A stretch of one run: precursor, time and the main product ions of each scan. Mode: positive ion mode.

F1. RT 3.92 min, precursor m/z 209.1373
83.0116:99
111.0126:613
111.0479:137
112.0155:66
123.0138:72
124.0226:332
137.0318:67
138.0420:102
139.0485:999
148.0405:92
153.0668:401
166.0747:118
197.0538:88
209.1391:282

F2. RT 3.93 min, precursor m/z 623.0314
195.0579:59
331.9378:73
351.9448:63
393.9578:142
413.9674:93
415.9632:108
455.9813:153
475.9874:149
477.9837:296
540.0029:828
541.0043:98
558.0132:320
621.2535:42
623.0324:999

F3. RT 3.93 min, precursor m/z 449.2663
120.0390:206
146.0251:155
151.0375:91
162.0567:113
163.0048:165
187.0536:88
195.0581:473
206.0963:111
207.0844:102
221.1031:227
300.0939:122
324.1068:106
447.1873:160
449.2642:999

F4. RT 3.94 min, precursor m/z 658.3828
86.0485:298
136.0376:346
183.1199:294
195.0595:317
211.1155:206
228.1467:285
229.1312:999
245.1063:207
281.1278:227
283.1445:285
655.2841:196
655.3400:217
656.2548:228
656.3258:265

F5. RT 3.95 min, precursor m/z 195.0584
83.0112:50
110.0281:223
123.0016:118
138.0283:999
139.0309:60
195.0585:295

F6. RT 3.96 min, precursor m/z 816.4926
86.0477:130
136.0375:967
185.0980:107
235.0835:121
245.1628:109
338.1934:495
339.1968:97
348.1775:123
473.2698:340
501.2664:999
502.2687:284
572.3063:901
573.3096:304
685.3953:163

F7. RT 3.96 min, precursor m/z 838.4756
136.0370:13
338.1918:9
428.2185:9
501.2649:18
572.3050:13
612.2975:15
679.3824:13
707.3762:8
725.3902:101
726.3913:37
727.3936:12
835.4137:16
836.4266:11
838.4758:999

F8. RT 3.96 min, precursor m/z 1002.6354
195.0589:22
392.2408:22
489.3024:38
572.3082:23
572.3410:26
590.3538:42
671.4149:31
689.4216:27
760.4676:66
761.4645:27
873.5537:34
999.5430:20
1000.5239:27
1002.6354:999

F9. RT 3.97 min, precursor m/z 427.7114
86.0474:688
87.0514:187
195.0606:253
348.1615:792
348.6628:353
370.6767:168
371.1688:910
371.6686:508
372.1704:192
380.1737:139
425.1588:165
425.2095:189
426.1797:235
427.7141:999

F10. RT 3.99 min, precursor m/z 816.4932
86.0479:116
136.0374:999
185.0987:118
235.0833:109
245.1632:119
338.1933:542
348.1773:102
473.2699:308
474.2720:83
501.2661:881
502.2697:241
572.3058:740
573.3095:249
685.3948:111

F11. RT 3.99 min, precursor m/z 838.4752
86.0475:23
136.0384:14
501.2645:13
612.2975:10
679.3823:11
707.3773:10
725.3874:124
726.3870:35
835.4155:21
835.5254:13
835.5696:10
836.4172:25
836.4895:13
838.4762:999

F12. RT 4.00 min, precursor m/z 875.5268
120.0388:71
136.0371:46
183.1176:47
195.0551:54
213.1326:72
320.1452:80
326.2260:89
390.1575:67
439.3202:108
552.4099:49
762.4418:70
872.4579:63
873.4543:86
875.5295:999

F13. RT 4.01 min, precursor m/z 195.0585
83.0113:55
108.9956:42
110.0280:217
123.0018:122
138.0285:999
139.0316:61
195.0587:301

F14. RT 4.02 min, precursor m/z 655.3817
70.0124:190
183.1188:638
184.1220:65
211.1174:272
212.1224:46
228.1462:814
229.1476:130
281.1303:999
282.1341:157
400.2129:54
428.2100:268
429.2129:92
525.2646:78
652.3745:75

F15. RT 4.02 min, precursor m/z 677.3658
86.0472:28
120.0400:15
183.1163:13
195.0573:20
207.0849:22
250.1290:15
347.1559:11
422.1971:21
494.2702:126
495.2719:30
674.3470:14
675.2554:13
675.3533:19
677.3658:999

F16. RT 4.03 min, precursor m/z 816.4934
86.0477:106
136.0375:999
137.0401:93
185.0980:96
235.0828:106
245.1630:153
338.1929:472
339.1960:102
473.2699:308
501.2663:872
502.2686:266
572.3058:783
573.3091:267
685.3927:142

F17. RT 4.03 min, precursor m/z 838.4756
86.0487:30
136.0378:26
163.0034:26
183.1185:26
195.0575:31
521.2930:74
522.2966:23
725.3860:136
726.3874:51
835.4161:133
835.5045:39
836.4195:96
836.5159:34
838.4748:999

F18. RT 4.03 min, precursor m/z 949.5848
86.0487:23
263.1536:46
291.1518:23
309.1989:22
320.1453:17
521.2914:45
522.2922:18
602.4305:24
630.4264:76
631.4271:27
802.5160:18
947.5045:29
947.5697:36
949.5859:999

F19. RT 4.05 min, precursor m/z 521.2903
86.0472:41
180.0717:52
195.0598:128
208.0695:61
295.1089:405
296.1083:58
338.1859:41
362.1935:92
408.2010:949
409.2020:197
519.2136:51
519.3103:49
521.2905:999

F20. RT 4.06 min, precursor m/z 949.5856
86.0480:31
263.1574:53
309.2014:26
320.1450:31
338.1941:28
520.3120:26
521.2914:100
538.3214:25
630.4266:59
631.4338:35
708.4334:25
947.4055:26
947.5601:47
949.5851:999

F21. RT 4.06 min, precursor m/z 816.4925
86.0480:104
136.0373:999
159.0575:85
235.0845:109
245.1655:89
310.1926:86
338.1945:416
473.2673:276
501.2668:673
502.2725:186
572.3071:616
573.3110:223
814.4346:90
816.4831:93

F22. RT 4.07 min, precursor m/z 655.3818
70.0120:235
86.0472:99
183.1187:653
195.0581:212
211.1157:319
228.1457:843
229.1299:214
281.1312:999
282.1341:161
400.2140:99
428.2105:357
525.2679:139
652.3663:171
653.3751:135

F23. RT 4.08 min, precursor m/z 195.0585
83.0111:48
110.0280:230
123.0021:124
138.0283:999
139.0315:70
195.0585:314

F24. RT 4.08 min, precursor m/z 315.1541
103.0094:48
105.0256:72
138.0407:289
151.0498:52
152.0577:43
167.0849:999
168.0873:108
271.1592:71
315.1535:109

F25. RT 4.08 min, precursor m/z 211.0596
115.0112:75
123.0129:68
124.0215:187
139.0487:349
140.0112:89
166.0290:97
167.0282:158
169.0438:999
170.0451:103
185.0400:122
193.0464:759
194.0496:96
209.1387:107
211.0598:707

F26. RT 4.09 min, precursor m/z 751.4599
86.0481:86
217.1059:64
229.1309:172
282.1632:46
354.2186:62
473.2693:59
638.3707:102
748.3482:83
748.3923:74
748.4701:210
749.3428:64
749.3872:80
749.4409:93
751.4608:999

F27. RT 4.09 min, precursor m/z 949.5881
225.0984:171
338.1935:347
437.2690:353
519.3489:180
520.3093:328
521.3098:97
538.3215:257
619.3807:462
620.3864:159
632.4408:95
637.3954:164
708.4315:431
709.4352:104
949.5880:999

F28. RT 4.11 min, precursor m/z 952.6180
338.1935:217
406.2596:126
437.2682:185
519.3507:190
520.3092:167
538.3193:111
619.3799:225
620.3859:80
630.4252:87
632.4397:77
708.4346:194
709.4369:78
949.5875:999
950.5907:650

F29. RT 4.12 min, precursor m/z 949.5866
225.0992:46
293.1677:47
320.1421:39
338.1924:91
406.2588:100
437.2680:93
519.3497:158
520.3094:98
538.3177:63
619.3827:115
630.4250:69
632.4373:68
708.4307:87
949.5864:999

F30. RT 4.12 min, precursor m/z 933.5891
86.0479:45
195.0585:45
196.1035:44
211.1186:34
229.1294:84
247.1577:80
275.1518:48
309.1960:49
606.3288:42
930.4931:151
930.5794:67
931.4008:37
931.5056:83
933.5925:999

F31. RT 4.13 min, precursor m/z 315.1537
107.0406:124
119.0442:246
122.0544:117
133.0626:119
138.0405:119
145.0652:191
149.0237:246
167.0833:999
168.0891:174
184.0461:261
211.1221:140
217.0626:138
270.0988:134
315.1570:146

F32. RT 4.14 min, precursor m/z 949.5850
263.1540:51
320.1447:40
338.1920:34
406.2603:68
437.2665:34
519.3522:94
520.3079:43
619.3824:55
630.4239:60
631.4262:32
632.4370:47
708.4346:41
947.5363:40
949.5862:999

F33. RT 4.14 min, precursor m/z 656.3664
70.0121:126
229.1298:999
230.1332:131
281.1300:442
282.1333:69
428.2077:46

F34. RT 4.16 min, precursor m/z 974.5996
86.0484:23
229.1320:26
338.1917:20
463.2841:20
467.3179:20
527.2847:26
678.3482:30
861.5146:22
971.4250:22
971.5010:36
971.5745:39
972.5107:48
972.6105:30
974.5999:999

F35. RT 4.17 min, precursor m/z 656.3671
70.0124:171
156.0647:43
183.1202:53
184.0762:120
195.0594:99
229.1297:999
230.1329:124
281.1308:468
282.1341:87
428.2096:41
653.3281:50
654.2813:55
654.3615:41

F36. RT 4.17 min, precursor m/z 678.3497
86.0481:67
188.0399:54
195.0588:152
207.0863:96
229.1302:192
382.1619:76
495.2537:76
565.2605:325
566.2650:110
675.2821:69
675.3581:86
676.2960:66
676.3898:60
678.3530:999

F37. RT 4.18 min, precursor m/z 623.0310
195.0577:80
289.9264:54
331.9399:66
353.9403:72
393.9592:131
413.9674:113
415.9606:83
455.9814:132
475.9865:134
477.9828:361
540.0017:796
541.0054:69
558.0139:345
623.0317:999

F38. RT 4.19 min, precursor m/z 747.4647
86.0475:101
120.0390:58
168.0663:45
177.0226:99
195.0573:51
229.1310:72
245.1017:49
378.2282:62
583.3467:54
744.3921:104
744.4440:89
745.2955:62
745.3893:140
747.4659:999

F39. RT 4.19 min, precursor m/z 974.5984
86.0475:70
163.0032:36
183.1185:37
184.0763:40
211.1166:51
251.1146:61
564.3279:40
645.3935:37
734.4510:37
971.3993:43
971.4951:62
971.5699:59
972.5314:95
974.6008:999

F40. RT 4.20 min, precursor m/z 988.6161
86.0480:33
229.1285:25
572.3394:24
678.3427:18
875.5312:24
984.5356:18
984.6252:58
985.4742:25
985.5175:34
985.6227:90
986.3969:20
986.4947:32
986.6212:62
988.6155:999

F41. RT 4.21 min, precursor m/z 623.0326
195.0583:60
331.9383:65
351.9460:50
353.9423:54
393.9590:149
413.9660:98
415.9623:106
455.9802:112
475.9855:155
477.9829:300
540.0035:806
541.0069:87
558.0141:267
623.0335:999

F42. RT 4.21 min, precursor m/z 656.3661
70.0122:186
86.0469:67
183.1188:60
195.0580:172
211.1181:69
229.1303:999
230.1360:98
245.1001:59
281.1295:578
282.1341:116
428.2081:59
654.2573:69
654.3259:56
654.3625:70

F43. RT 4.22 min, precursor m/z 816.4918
86.0484:293
136.0383:999
235.0853:151
295.1814:194
338.1930:449
339.1878:163
473.2725:339
477.3018:157
501.2678:478
502.2618:314
572.3043:485
573.2997:259
813.4299:199
814.4061:170

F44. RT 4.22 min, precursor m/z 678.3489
182.0872:124
195.0598:117
207.0877:69
210.0864:58
229.1295:218
279.1531:82
307.1438:63
495.2523:114
565.2628:242
566.2635:114
675.3038:74
675.3642:67
676.3758:65
678.3514:999

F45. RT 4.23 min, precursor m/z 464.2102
118.0218:56
136.0380:87
165.0205:63
182.0494:64
187.0565:999
188.0596:156
190.0565:75
195.0586:129
246.1251:83
255.1268:149
462.1855:71
462.2510:58
462.2886:70
464.2133:359

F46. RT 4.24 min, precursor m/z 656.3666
70.0119:157
86.0484:95
120.0404:143
195.0589:443
229.1301:999
230.1327:137
281.1307:455
282.1365:117
542.2928:78
653.3153:152
654.2180:82
654.2733:115
654.3091:100
654.3477:137

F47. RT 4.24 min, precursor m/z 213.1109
105.0260:128
108.0034:86
121.0372:173
122.0429:999
123.0507:118
135.0521:89
150.9334:122
168.0480:93
169.0426:270
170.0502:88
193.0497:131
196.0491:113
211.0564:146
213.1102:309

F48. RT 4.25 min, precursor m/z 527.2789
86.0464:101
120.0399:155
195.0588:781
210.0841:124
255.0834:99
265.1313:98
315.1168:141
382.1999:133
428.2065:529
429.2094:201
524.1973:104
525.1795:119
525.2846:116
527.2813:999

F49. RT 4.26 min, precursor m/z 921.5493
86.0476:22
136.0379:28
226.0942:36
267.1864:33
320.1488:21
354.2278:31
468.3236:28
491.2857:29
590.3507:22
774.4888:39
775.4850:20
918.5123:88
919.5089:111
921.5523:999

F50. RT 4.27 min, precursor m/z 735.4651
86.0470:36
120.0393:40
195.0583:46
229.1295:88
509.2919:39
620.3582:73
621.3671:38
622.3825:128
623.3770:34
732.2636:35
732.3655:38
733.3525:115
733.4513:665
735.4677:999

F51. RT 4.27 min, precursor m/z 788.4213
86.0485:67
163.0067:43
183.1181:63
195.0587:114
229.1301:42
281.1319:49
476.2600:60
704.4334:55
717.3840:81
718.3889:52
785.3511:66
785.4306:75
786.4191:94
788.4231:999

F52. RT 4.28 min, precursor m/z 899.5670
86.0480:119
184.0799:68
216.0756:158
320.1455:285
321.1465:96
326.2266:117
354.2253:999
355.2284:179
467.3161:795
468.2200:74
468.3195:231
580.4038:194
581.4088:82
652.3287:95

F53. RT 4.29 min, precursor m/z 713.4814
80.9834:179
120.0399:197
183.0799:240
195.0569:318
198.1213:399
254.1253:185
297.1642:999
298.1650:194
299.1763:293
380.2402:236
396.2389:480
398.2514:213
469.2966:260
711.3329:204

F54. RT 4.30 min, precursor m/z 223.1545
83.0102:198
110.0025:112
111.0122:999
121.0291:62
125.0301:78
135.0639:97
138.0404:179
146.0501:64
149.0656:88
153.0666:497
181.1017:155
182.0534:68
196.0736:107
223.1538:217

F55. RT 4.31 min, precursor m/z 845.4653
195.0584:999
196.0604:97
843.4800:43

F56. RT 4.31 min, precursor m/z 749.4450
95.9986:86
195.0575:83
229.1299:67
235.1207:460
352.2086:128
411.2606:75
465.3000:60
506.2912:64
636.3583:89
637.3693:72
746.3820:82
747.3783:87
747.4530:104
749.4506:999

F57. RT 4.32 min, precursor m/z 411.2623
95.9976:63
120.0393:100
153.0204:66
163.0072:59
175.0427:56
195.0594:189
199.0720:62
256.1199:70
352.1046:77
352.1757:58
366.2326:109
409.1814:87
409.2313:79
411.2608:999

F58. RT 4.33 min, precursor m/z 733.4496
86.0475:46
120.0381:47
195.0594:64
229.1309:94
272.1397:46
335.2051:98
437.2605:56
620.3620:132
621.3627:63
622.3755:51
730.4397:69
730.4970:92
731.4742:95
733.4524:999

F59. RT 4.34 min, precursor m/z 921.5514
86.0473:40
195.0583:53
211.1890:57
267.1857:112
320.1444:36
483.2731:53
491.2816:31
493.3655:36
590.3566:35
607.3149:36
774.4760:54
918.4974:41
919.5079:33
921.5541:999

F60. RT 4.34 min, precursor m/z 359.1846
82.0156:45
96.0357:40
121.0611:83
138.0899:999
139.0929:99
172.0777:58
285.1764:129
331.1871:557
332.1929:132
357.1714:46

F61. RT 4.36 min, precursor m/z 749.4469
437.2655:7
484.2800:6
523.2700:23
590.3511:23
592.3341:9
618.3497:11
636.3589:155
637.3621:51
638.3651:11
705.4189:18
706.4239:8
731.4309:11
749.4468:999

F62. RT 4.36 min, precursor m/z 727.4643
72.0287:115
157.0993:77
185.0985:83
245.1631:77
295.1479:214
313.1595:444
314.1636:71
384.2386:125
394.2233:631
395.2265:154
412.2344:999
413.2381:210
483.2763:735
484.2788:216

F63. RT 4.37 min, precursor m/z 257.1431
96.9943:116
98.9287:147
103.0084:133
105.0260:999
106.0285:93
109.0340:131
124.0223:325
137.0321:320
138.0393:124
153.0673:935
173.0745:191
228.1003:140
255.0916:108
257.1433:438

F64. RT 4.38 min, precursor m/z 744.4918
157.0983:106
195.0570:119
313.1588:438
384.2386:104
394.2228:489
395.2296:115
412.2344:902
413.2403:162
483.2766:999
484.2786:330
523.2729:133
596.3655:163
636.3590:791
637.3632:136

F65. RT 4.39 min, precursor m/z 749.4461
195.0584:15
229.1306:12
235.1193:13
437.2697:12
523.2693:27
590.3521:13
591.3535:10
636.3570:166
637.3643:52
638.3671:16
705.4196:18
746.4669:26
747.4390:10
749.4469:999

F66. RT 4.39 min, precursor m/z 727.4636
72.0283:150
157.0993:106
185.0975:112
245.1623:106
295.1474:241
313.1588:504
384.2385:133
394.2233:666
395.2259:167
412.2349:999
413.2390:255
416.2084:115
483.2769:828
484.2782:204

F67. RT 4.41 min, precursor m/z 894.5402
195.0592:17
320.1484:11
327.2155:21
328.2192:10
440.3032:13
441.3045:11
465.2627:11
575.3392:21
576.3431:12
747.4686:60
748.4676:17
892.4361:19
892.5322:16
894.5408:999

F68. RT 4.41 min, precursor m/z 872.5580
86.0481:140
155.0461:56
214.1172:67
227.1488:47
319.1618:43
320.1447:467
321.1490:72
327.2131:999
328.2157:192
433.2334:64
440.3042:846
441.3067:226
553.3943:253
554.3955:66

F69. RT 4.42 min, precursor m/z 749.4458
195.0610:17
229.1315:14
523.2737:27
590.3521:23
592.3294:11
618.3405:9
636.3583:150
637.3636:65
638.3570:13
640.3285:14
705.4160:16
731.4387:9
746.4606:23
749.4471:999

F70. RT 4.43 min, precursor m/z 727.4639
72.0286:176
157.0995:162
185.0967:119
295.1472:235
313.1596:459
384.2369:133
394.2229:616
395.2262:151
412.2352:999
413.2400:220
416.2094:143
483.2759:765
484.2785:198
596.3659:109

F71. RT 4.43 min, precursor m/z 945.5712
195.0573:12
377.1709:11
408.2397:8
440.3086:10
590.3528:8
591.3549:8
680.4053:11
814.4761:8
832.4846:30
833.4859:17
927.5615:8
942.5273:13
943.4896:13
945.5740:999

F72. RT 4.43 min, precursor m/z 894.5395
120.0394:29
136.0371:34
195.0638:34
216.0752:29
320.1489:27
354.2230:38
441.3036:31
581.2989:29
747.4659:89
748.4724:43
891.3829:27
892.4154:32
892.5219:79
894.5400:999

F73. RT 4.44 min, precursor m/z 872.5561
86.0479:142
155.0462:99
195.0603:63
214.1163:88
320.1451:512
325.1924:55
327.2129:999
328.2154:241
433.2349:75
440.3042:975
441.3069:209
553.3939:268
554.3927:96
869.4690:57

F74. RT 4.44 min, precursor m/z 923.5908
281.1648:206
309.1643:626
408.2399:639
409.2439:191
491.2819:932
492.2819:217
509.2926:608
510.2962:158
590.3547:999
591.3577:318
608.3657:390
679.4073:839
680.4100:247
792.4916:166

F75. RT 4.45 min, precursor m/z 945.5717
195.0572:13
310.1955:10
352.2075:9
393.2385:22
492.2787:11
534.3233:18
591.3647:14
680.4077:12
832.4841:37
833.4866:16
901.5445:9
943.4787:9
943.5450:10
945.5740:999

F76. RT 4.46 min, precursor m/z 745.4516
86.0476:5
195.0589:12
308.1407:5
313.1617:6
394.2214:6
412.2365:11
483.2795:9
534.3193:11
545.3648:20
546.3677:6
636.3643:13
688.4271:17
689.4302:6
745.4517:999

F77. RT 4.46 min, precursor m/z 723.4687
86.0475:380
173.0597:460
286.1552:100
297.1992:164
325.1968:999
326.2003:184
394.2212:49
410.2921:49
412.2367:70
438.2884:710
439.2908:204
483.2776:60
551.3788:86

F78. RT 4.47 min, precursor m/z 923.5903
196.0669:150
281.1664:184
309.1638:516
408.2406:564
409.2423:139
491.2819:953
492.2859:295
509.2928:500
510.2948:174
590.3545:999
591.3547:319
608.3643:319
679.4044:849
680.4066:315

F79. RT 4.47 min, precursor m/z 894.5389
86.0480:12
239.1495:11
327.2112:20
352.2516:10
412.2348:15
440.2998:13
441.3114:13
465.3343:16
483.2708:24
596.3683:23
747.4683:51
748.4617:22
892.5196:17
894.5410:999

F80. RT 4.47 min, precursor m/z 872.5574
86.0478:127
155.0462:59
214.1182:58
319.1630:69
320.1442:423
321.1481:71
327.2127:999
328.2156:167
433.2355:62
440.3037:868
441.3089:216
553.3948:234
554.3973:76

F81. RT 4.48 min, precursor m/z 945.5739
310.1662:10
393.2406:14
408.2375:12
409.2447:10
440.3009:11
510.2975:10
590.3521:10
591.3583:15
592.3608:8
633.3935:11
680.4123:10
832.4839:37
833.4870:16
945.5717:999

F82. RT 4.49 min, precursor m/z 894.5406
239.1511:10
320.1413:12
321.1472:10
327.2141:10
328.2150:8
352.2470:19
440.3046:14
441.3083:9
465.3386:11
483.2740:13
747.4696:57
748.4730:24
892.5232:14
894.5400:999

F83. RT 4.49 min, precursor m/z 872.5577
86.0480:144
155.0466:62
214.1164:88
227.1515:40
320.1450:441
321.1486:90
327.2127:999
328.2163:185
433.2355:86
440.3045:939
441.3084:232
553.3946:214
554.3969:80

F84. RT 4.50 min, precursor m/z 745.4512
95.9972:24
185.0999:12
195.0589:57
348.2123:12
412.2403:24
437.1834:31
483.2728:43
545.3691:14
596.3644:13
636.3607:28
688.4308:20
742.3722:15
743.3522:18
745.4510:999

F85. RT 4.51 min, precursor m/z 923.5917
281.1648:238
309.1635:630
310.1689:132
408.2384:549
491.2834:806
492.2856:243
509.2929:505
510.2959:256
590.3525:999
591.3578:295
608.3643:380
609.3676:134
679.4050:756
680.4072:184

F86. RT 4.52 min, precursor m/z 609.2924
119.0442:521
135.0422:259
195.0588:999
196.0609:109
337.2221:48

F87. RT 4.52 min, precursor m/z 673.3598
195.0585:52
243.1475:39
269.0832:30
281.1331:27
337.2216:135
359.2033:113
360.2072:36
371.1546:41
371.2043:28
437.1824:21
516.7644:24
571.2864:28
671.3781:24
673.3588:999

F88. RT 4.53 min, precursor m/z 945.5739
195.0568:21
320.1470:23
338.1557:16
396.2344:17
437.1891:36
438.1827:16
590.3566:15
591.3539:18
630.4184:17
832.4811:25
942.5010:19
943.4908:23
943.5330:25
945.5750:999

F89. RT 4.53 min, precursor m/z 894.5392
239.1516:32
320.1405:39
337.2195:35
352.2446:40
371.1992:25
437.1853:49
465.2985:24
465.3386:45
747.4724:47
891.4633:24
891.5252:26
892.4376:31
892.5228:93
894.5402:999

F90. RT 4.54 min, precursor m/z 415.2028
91.0054:70
107.0419:108
119.0439:999
120.0473:160
135.0409:204
195.0577:113
223.0764:91
241.0881:164
259.1012:399
353.1852:258
371.1974:530
372.2004:119
389.2072:92
413.2791:51

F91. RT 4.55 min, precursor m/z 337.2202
80.9834:62
86.0480:34
130.0373:32
137.0248:32
150.0582:33
157.0661:36
195.0588:76
196.0582:35
223.0755:45
264.0741:32
292.1252:44
294.1292:42
309.2026:44
337.2204:999

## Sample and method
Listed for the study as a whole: Paenibacillus peoriae KCTC 3763, Pseudomonas fluorescens
MS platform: impact HD
Extract: 50% methanol in water
Material: ground coffee culture extract
Time: day 7
Project: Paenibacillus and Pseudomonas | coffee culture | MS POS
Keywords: Coffee, Microbial culture
MassIVE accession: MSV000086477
